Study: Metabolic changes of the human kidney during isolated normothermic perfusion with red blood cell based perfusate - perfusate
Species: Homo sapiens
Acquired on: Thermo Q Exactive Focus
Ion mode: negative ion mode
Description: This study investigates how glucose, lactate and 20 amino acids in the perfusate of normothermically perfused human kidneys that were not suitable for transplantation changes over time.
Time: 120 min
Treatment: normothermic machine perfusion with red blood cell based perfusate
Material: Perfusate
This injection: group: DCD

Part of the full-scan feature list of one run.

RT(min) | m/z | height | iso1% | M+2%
2.15 | 125.900 | 3.4e4 | - | -
2.16 | 185.118 | 1.2e5 | - | -
2.16 | 201.113 | 3.3e4 | - | -
2.17 | 141.924 | 3.4e4 | - | -
2.18 | 195.906 | 2.6e5 | 9 | -
2.18 | 192.911 | 7.7e4 | - | -
2.18 | 539.431 | 3.1e4 | - | -
2.18 | 371.078 | 8.2e4 | - | -
2.18 | 196.903 | 6.7e4 | - | -
2.18 | 165.092 | 3.9e4 | - | -
2.18 | 206.045 | 3.5e4 | - | -
2.21 | 173.118 | 4.7e4 | - | -
2.21 | 162.934 | 3.3e4 | - | -
2.22 | 279.960 | 4.0e4 | - | -
2.25 | 162.934 | 3.3e4 | - | -
2.25 | 172.106 | 3.0e4 | - | -
2.27 | 187.134 | 2.3e5 | 10 | -
2.28 | 116.080 | 4.8e4 | - | -
2.30 | 204.942 | 3.6e4 | - | -
2.32 | 136.863 | 1.7e5 | - | -
2.32 | 168.999 | 8.7e4 | - | -
2.33 | 136.898 | 2.9e4 | - | -
2.34 | 204.976 | 5.7e4 | - | -
2.34 | 229.020 | 4.4e4 | - | -
2.36 | 453.177 | 1.4e5 | 26 | -
2.46 | 136.899 | 3.1e4 | - | -
2.50 | 127.040 | 5.3e4 | - | -
2.58 | 161.108 | 7.1e4 | - | -
2.58 | 163.076 | 3.4e4 | - | -
2.59 | 145.087 | 2.8e4 | - | -
2.60 | 202.051 | 5.1e4 | - | -
2.62 | 278.153 | 4.0e4 | - | -
2.66 | 161.108 | 5.1e4 | - | -
2.68 | 353.160 | 1.5e5 | 24 | -
2.68 | 242.176 | 1.2e5 | - | -
2.68 | 389.137 | 3.7e4 | - | -
2.69 | 196.082 | 3.4e4 | - | -
2.70 | 161.108 | 5.4e4 | - | -
2.73 | 178.859 | 3.4e4 | - | -
2.75 | 197.076 | 1.3e5 | 10 | -
2.80 | 88.012 | 8.3e4 | - | -
2.84 | 136.899 | 3.4e4 | - | -
2.89 | 124.991 | 2.5e5 | - | -
2.89 | 267.073 | 3.5e4 | - | -
2.91 | 151.061 | 1.1e5 | - | -
2.93 | 136.899 | 3.4e4 | - | -
2.95 | 216.961 | 3.4e4 | - | -
2.96 | 281.036 | 3.9e4 | - | -
2.97 | 279.039 | 1.1e5 | - | -
2.98 | 230.990 | 4.8e4 | - | -
2.98 | 141.011 | 3.0e4 | - | -
3.10 | 202.928 | 5.2e4 | - | -
3.15 | 152.023 | 4.1e4 | - | -
3.16 | 187.003 | 6.6e4 | - | -
3.17 | 946.001 | 3.1e4 | - | -
3.17 | 408.987 | 2.9e4 | - | -
3.18 | 169.007 | 8.0e4 | - | -
3.19 | 136.898 | 3.3e4 | - | -
3.20 | 198.934 | 8.1e4 | - | -
3.22 | 490.489 | 3.9e4 | - | -
3.22 | 277.014 | 3.8e4 | - | -
3.22 | 279.012 | 3.6e4 | - | -
3.23 | 136.028 | 5.3e4 | - | -
3.24 | 141.011 | 3.5e4 | - | -
3.25 | 838.999 | 3.7e4 | - | -
3.26 | 152.029 | 1.4e5 | - | -
3.27 | 835.337 | 3.3e4 | - | -
3.28 | 127.026 | 9.6e4 | - | -
3.28 | 136.034 | 1.7e5 | - | -
3.28 | 837.335 | 5.1e4 | 32 | -
3.28 | 176.952 | 5.1e4 | - | -
3.28 | 693.333 | 3.3e4 | - | -
3.29 | 407.989 | 5.3e4 | - | -
3.29 | 497.659 | 4.8e4 | - | -
3.30 | 129.940 | 3.2e4 | - | -
3.31 | 500.987 | 3.7e4 | - | -
3.31 | 224.007 | 8.2e4 | - | -
3.31 | 498.990 | 5.7e4 | - | -
3.31 | 226.004 | 4.4e4 | - | -
3.31 | 458.995 | 4.3e4 | - | -
3.31 | 436.487 | 3.3e4 | - | -
3.32 | 312.908 | 1.2e5 | - | -
3.32 | 355.984 | 9.3e4 | - | -
3.32 | 252.973 | 4.1e4 | - | -
3.33 | 222.010 | 6.4e4 | - | -
3.33 | 357.981 | 5.7e4 | - | -
3.33 | 383.484 | 3.5e4 | - | -
3.33 | 196.973 | 3.1e4 | - | -
3.34 | 281.054 | 4.6e4 | - | -
3.34 | 836.670 | 5.0e4 | - | -
3.34 | 180.947 | 3.7e4 | - | -
3.34 | 945.002 | 3.0e4 | - | -
3.34 | 352.988 | 3.0e4 | - | -
3.35 | 199.970 | 2.3e5 | - | -
3.35 | 92.025 | 5.5e4 | - | -
3.36 | 498.325 | 6.5e4 | - | -
3.36 | 435.489 | 3.1e4 | - | -
3.36 | 783.001 | 2.9e4 | - | -
3.36 | 331.918 | 1.0e5 | - | -
3.36 | 409.986 | 7.0e4 | - | -
3.36 | 499.656 | 5.8e4 | - | -
3.36 | 358.979 | 4.9e4 | - | -
3.36 | 694.665 | 4.4e4 | - | -
3.36 | 695.331 | 4.0e4 | - | -
3.37 | 171.004 | 7.5e4 | - | -
3.37 | 434.893 | 3.9e4 | - | -
3.37 | 980.669 | 2.9e4 | - | -
3.38 | 839.332 | 4.1e4 | - | -
3.38 | 353.987 | 3.1e4 | - | -
3.38 | 200.951 | 3.2e4 | - | -
3.39 | 250.976 | 1.2e5 | - | -
3.39 | 837.002 | 4.7e4 | - | -
3.39 | 332.478 | 3.9e4 | - | -
3.39 | 943.005 | 2.8e4 | - | -
3.39 | 248.979 | 1.9e5 | - | -
3.39 | 329.482 | 1.6e5 | - | -
3.39 | 301.982 | 1.6e5 | - | -
3.39 | 328.484 | 1.5e5 | - | -
3.39 | 464.986 | 1.4e5 | - | -
3.39 | 460.992 | 1.4e5 | - | -
3.39 | 246.982 | 1.3e5 | - | -
3.39 | 303.979 | 1.3e5 | - | -
3.39 | 331.479 | 8.4e4 | - | -
3.39 | 299.985 | 7.1e4 | - | -
3.39 | 178.949 | 7.0e4 | - | -
3.39 | 258.921 | 6.6e4 | - | -
3.39 | 517.989 | 5.1e4 | - | -
3.39 | 411.983 | 4.9e4 | - | -
3.39 | 489.491 | 3.9e4 | - | -
3.39 | 141.973 | 3.3e4 | - | -
3.39 | 275.935 | 3.3e4 | - | -
3.39 | 333.915 | 3.3e4 | - | -
3.39 | 158.049 | 3.1e4 | - | -
3.39 | 491.488 | 3.1e4 | - | -
3.39 | 248.080 | 3.1e4 | - | -
3.39 | 697.327 | 2.9e4 | - | -
3.40 | 222.080 | 6.2e4 | - | -
3.40 | 463.988 | 5.5e4 | - | -
3.40 | 496.993 | 3.8e4 | - | -
3.41 | 836.004 | 6.6e4 | - | -
3.41 | 488.492 | 3.5e4 | - | -
3.43 | 276.931 | 1.1e5 | - | -
3.43 | 695.996 | 4.6e4 | - | -
3.43 | 96.987 | 4.1e4 | - | -
3.43 | 426.988 | 2.9e4 | - | -
3.44 | 462.989 | 1.9e5 | - | -
3.44 | 330.481 | 1.4e5 | - | -
3.44 | 356.982 | 1.1e5 | - | -
3.44 | 354.985 | 9.6e4 | - | -
3.44 | 327.485 | 7.1e4 | - | -
3.44 | 466.983 | 5.6e4 | - | -
3.44 | 461.990 | 5.3e4 | - | -
3.44 | 382.485 | 3.9e4 | - | -
3.44 | 513.995 | 3.6e4 | - | -
3.44 | 945.502 | 3.4e4 | - | -
3.44 | 428.319 | 3.2e4 | - | -
3.44 | 199.954 | 4.8e4 | - | -
3.44 | 384.482 | 3.3e4 | - | -
3.44 | 143.970 | 3.2e4 | - | -
3.44 | 437.486 | 2.9e4 | - | -
3.45 | 91.967 | 1.6e5 | - | -
3.45 | 94.990 | 1.3e5 | - | -
3.45 | 110.917 | 1.3e5 | - | -
3.46 | 838.001 | 7.2e4 | - | -
3.46 | 838.667 | 5.2e4 | - | -
3.46 | 696.661 | 3.1e4 | - | -
3.46 | 784.998 | 2.9e4 | - | -
3.48 | 305.976 | 5.1e4 | - | -
3.48 | 313.908 | 3.5e4 | - | -
3.48 | 278.938 | 5.6e4 | - | -
3.48 | 693.999 | 3.7e4 | - | -
3.49 | 127.943 | 2.1e5 | - | -
3.49 | 311.912 | 3.7e4 | - | -
3.49 | 500.322 | 4.6e4 | - | -
3.49 | 381.486 | 3.2e4 | - | -
3.50 | 944.005 | 5.9e4 | - | -
3.50 | 515.992 | 5.7e4 | - | -
3.51 | 234.931 | 4.6e4 | - | -
3.52 | 332.915 | 1.7e5 | - | -
3.53 | 197.958 | 1.1e5 | - | -
3.53 | 314.905 | 5.5e4 | - | -
3.53 | 839.999 | 4.5e4 | - | -
3.53 | 356.915 | 4.3e4 | - | -
3.53 | 329.922 | 1.0e5 | - | -
3.54 | 200.931 | 1.0e5 | - | -
3.56 | 324.944 | 3.6e4 | - | -
3.60 | 185.022 | 3.9e4 | - | -
3.61 | 210.931 | 2.0e5 | - | -
3.61 | 209.934 | 4.8e4 | - | -
3.65 | 156.945 | 3.8e4 | - | -
3.65 | 254.938 | 1.8e5 | - | -
3.66 | 253.942 | 8.7e4 | - | -
3.66 | 302.066 | 4.0e4 | - | -
3.67 | 165.837 | 2.4e5 | - | -
3.68 | 239.005 | 6.1e4 | - | -
3.68 | 221.970 | 6.1e4 | - | -
3.68 | 259.936 | 4.7e4 | - | -
3.68 | 257.939 | 1.3e5 | - | -
3.68 | 186.002 | 7.3e4 | - | -
3.68 | 177.860 | 3.8e4 | - | -
